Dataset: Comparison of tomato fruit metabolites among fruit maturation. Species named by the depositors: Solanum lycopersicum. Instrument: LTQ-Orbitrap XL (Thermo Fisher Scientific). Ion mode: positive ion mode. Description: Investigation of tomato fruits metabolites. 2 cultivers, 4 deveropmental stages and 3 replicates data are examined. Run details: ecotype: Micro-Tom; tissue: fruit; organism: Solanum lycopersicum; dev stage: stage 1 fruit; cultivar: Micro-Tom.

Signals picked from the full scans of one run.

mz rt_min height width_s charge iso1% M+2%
235.177 80.75 2.9e4 33 - - -
591.387 81.54 4.6e4 552 - - -
547.360 82.04 4.7e4 609 - - -
144.982 82.31 2.0e5 18 - - -
561.376 82.42 4.2e4 695 - - -
235.185 82.42 2.8e4 20 - - -
144.982 82.52 2.3e5 16 - - -
459.308 82.52 4.1e4 641 - - -
235.177 82.55 3.1e4 24 - - -
427.378 82.92 5.9e4 24 1 30 -
1141.658 83.20 3.0e4 996 - - -
1140.655 83.87 9.0e4 1285 - - -
146.980 83.90 1.6e5 217 - - -
146.980 84.27 1.3e5 20 - - -
282.021 84.40 1.6e5 845 - - -
286.015 84.40 5.1e4 752 - - -
359.139 84.53 2.8e4 739 - - -
284.018 84.63 1.5e5 878 - - -
146.980 84.63 1.5e5 88 - - -
103.956 84.63 5.2e4 341 - - -
1122.645 84.73 3.3e4 459 - - -
144.982 84.86 2.8e5 16 - - -
235.176 85.03 3.3e4 10 - - -
235.175 85.45 2.9e4 24 - - -
235.184 85.81 3.0e4 27 - - -
235.176 85.81 2.8e4 13 - - -
144.982 86.19 2.4e5 12 - - -
146.980 86.32 1.2e5 243 - - -
235.184 86.45 2.8e4 16 - - -
636.577 87.03 3.7e4 35 1 38 -
1296.364 87.13 4.7e4 108 - - -
235.176 87.16 3.2e4 31 - - -
144.982 87.35 2.0e5 75 - - -
1295.365 87.35 4.3e4 129 - - -
235.184 87.45 4.8e4 31 - - -
1294.365 87.45 3.8e4 117 - - -
235.176 87.51 4.1e4 15 - - -
1297.363 87.51 3.1e4 125 - - -
738.645 87.54 3.2e4 37 1 48 -
592.551 87.70 4.1e4 35 1 41 -
235.177 88.02 4.6e4 12 - - -
694.619 88.09 4.8e4 36 1 41 10
235.176 88.37 4.0e4 10 - - -
548.525 88.40 3.8e4 31 1 35 -
980.278 88.40 3.1e4 112 1 79 60
650.593 88.57 6.9e4 35 1 40 -
144.982 88.63 2.0e5 25 - - -
606.567 89.18 6.0e4 38 1 43 -
1121.642 89.21 4.7e4 50 - - -
610.184 89.37 7.2e4 13 1 42 25
235.175 89.37 3.1e4 13 - - -
708.635 89.50 2.9e4 44 - - -
235.184 89.88 4.4e4 10 - - -
1038.485 89.95 3.1e4 19 1 51 97
680.480 89.98 7.9e4 17 1 44 10
897.627 89.98 3.2e4 17 1 50 22
663.454 90.01 6.9e4 19 1 44 10
562.540 90.11 4.4e4 43 - - -
664.609 90.21 3.2e4 50 1 44 -
235.176 90.24 4.2e4 17 - - -
235.185 90.30 3.6e4 39 1 13 -
235.174 90.30 3.1e4 25 - - -
620.582 90.85 3.1e4 48 1 40 -
235.185 91.11 3.7e4 21 - - -
144.982 91.24 2.1e5 143 - - -
235.184 91.43 3.9e4 35 - - -
235.176 91.43 3.4e4 46 - - -
981.279 91.95 2.9e4 108 - - -
235.184 92.17 4.6e4 43 - - -
980.278 92.46 3.6e4 124 - - -
684.203 92.56 2.9e4 23 1 52 37
235.176 92.66 4.3e4 23 - - -
235.175 92.66 3.1e4 29 - - -
144.982 93.43 1.9e5 87 - - -
235.184 94.04 3.5e4 64 - - -
235.176 94.33 2.8e4 10 - - -
613.275 94.66 2.8e4 732 - - -
235.176 94.98 4.4e4 18 - - -
235.184 95.27 2.9e4 41 1 21 -
235.177 95.66 5.3e4 10 - - -
1120.729 95.76 4.1e4 799 - - -
144.982 95.79 2.1e5 205 - - -
981.279 96.08 3.2e4 130 - - -
980.278 96.28 3.8e4 124 - - -
311.995 96.53 2.0e5 2416 1 14 -
198.920 96.53 2.7e4 31 - - -
235.176 97.05 2.7e4 10 - - -
235.186 97.27 3.7e4 14 1 14 -
1139.652 97.73 1.3e5 1352 - - -
144.982 97.82 2.3e5 9 - - -
139.988 97.82 7.4e4 11 - - -
1081.610 97.82 4.0e4 22 - - -
111.020 97.85 2.5e5 7 - - -
184.985 97.85 1.6e5 7 - - -
112.018 97.85 9.0e4 8 - - -
382.927 97.85 3.6e4 6 - - -
223.988 97.88 2.0e5 21 - - -
293.885 97.88 1.7e5 4 - - -
494.811 97.88 1.5e5 5 - - -
302.897 97.88 7.5e4 6 - - -
137.964 97.88 5.1e4 16 - - -
343.924 97.88 4.5e4 8 - - -
315.929 97.88 4.1e4 4 - - -
453.785 97.88 4.1e4 5 - - -
145.981 97.88 3.6e4 6 - - -
274.903 97.88 3.6e4 4 - - -
142.984 97.88 3.5e4 6 - - -
143.959 97.90 2.8e5 6 - - -
271.916 97.90 2.4e5 6 - - -
165.991 97.90 2.3e5 6 - - -
207.017 97.90 2.1e5 6 - - -
100.510 97.90 1.9e5 6 - - -
111.522 97.90 1.7e5 6 - - -
156.991 97.90 1.4e5 7 - - -
115.964 97.90 1.3e5 7 - - -
145.954 97.90 1.2e5 6 - - -
125.972 97.90 1.2e5 6 - - -
286.892 97.90 1.2e5 4 - - -
143.981 97.90 1.1e5 6 - - -
113.017 97.90 1.1e5 6 - - -
140.962 97.90 9.8e4 6 - - -
124.964 97.90 9.6e4 6 - - -
354.932 97.90 9.1e4 9 1 29 -
167.986 97.90 8.9e4 6 - - -
579.311 97.90 8.4e4 7 2 70 -
330.916 97.90 8.1e4 4 1 10 -
209.013 97.90 8.0e4 6 - - -
185.989 97.90 8.0e4 7 - - -
102.034 97.90 7.8e4 9 - - -
100.957 97.90 7.2e4 6 - - -
158.986 97.90 5.9e4 7 - - -
313.905 97.90 5.7e4 11 - - -
117.960 97.90 5.4e4 6 - - -
559.253 97.90 5.4e4 28 3 83 -
127.968 97.90 4.9e4 6 - - -
570.325 97.90 4.8e4 6 2 63 -
230.890 97.90 4.7e4 6 - - -
126.960 97.90 4.2e4 6 - - -
226.012 97.90 4.0e4 4 - - -
181.014 97.90 3.4e4 6 - - -
153.993 97.90 3.3e4 4 - - -
198.916 97.90 3.1e4 13 - - -
112.518 97.90 3.0e4 9 - - -
419.692 97.90 2.8e4 29 - - -
182.022 97.90 2.7e4 7 - - -
132.004 97.93 2.9e5 4 1 7 -
122.964 97.93 2.0e5 29 - - -
251.939 97.93 1.4e5 9 - - -
178.991 97.93 1.0e5 14 - - -
328.915 97.93 7.5e4 9 - - -
253.935 97.93 6.9e4 9 - - -
205.017 97.93 6.8e4 7 - - -
285.893 97.93 6.4e4 11 - - -
233.967 97.93 5.6e4 13 - - -
246.862 97.93 4.3e4 7 - - -
306.892 97.93 3.8e4 12 - - -
235.962 97.93 3.8e4 9 - - -
341.924 97.93 3.4e4 9 - - -
272.902 97.93 3.0e4 14 - - -
179.986 97.93 2.9e4 9 - - -
553.261 97.93 2.9e4 16 3 91 -
195.993 97.95 1.5e5 17 - - -
169.977 97.95 1.1e5 26 - - -
180.990 97.95 1.0e5 97 - - -
578.311 97.95 9.7e4 41 2 60 -
154.967 97.95 7.5e4 17 - - -
300.897 97.95 7.1e4 12 - - -
201.976 97.95 5.0e4 12 - - -
251.935 97.95 5.0e4 33 - - -
534.937 97.95 4.4e4 35 3 75 -
165.983 97.95 3.7e4 14 - - -
111.984 97.95 3.6e4 45 - - -
249.944 97.95 3.5e4 14 - - -
277.939 97.95 2.7e4 9 - - -
249.939 97.98 2.2e5 65 - - -
182.962 97.98 1.1e5 21 - - -
128.951 97.98 9.6e4 37 - - -
545.944 97.98 5.1e4 40 3 82 -
110.008 97.98 3.7e4 14 - - -
140.951 97.98 3.0e4 22 - - -
172.956 98.00 1.9e5 23 1 6 31
540.612 98.00 1.0e5 36 3 75 -
111.968 98.00 3.6e4 46 - - -
564.251 98.00 2.7e4 33 3 82 -
199.975 98.03 7.2e4 11 - - -
147.971 98.03 4.9e4 32 - - -
152.995 98.03 4.3e4 33 - - -
126.972 98.03 3.2e4 13 - - -
147.031 98.06 1.2e5 71 - - -
558.920 98.06 7.4e4 53 - - -
275.938 98.09 5.9e4 71 - - -
551.351 98.09 2.9e4 30 - - -
173.030 98.12 2.4e5 67 1 6 -
145.035 98.17 1.2e5 68 - - -
419.442 98.17 4.6e4 32 - - -
192.061 98.20 1.4e5 68 1 7 -
558.585 98.20 8.7e4 63 - - -
605.249 98.20 5.5e4 40 1 27 -
199.029 98.23 1.3e5 68 1 8 -
419.191 98.23 7.7e4 39 - - -
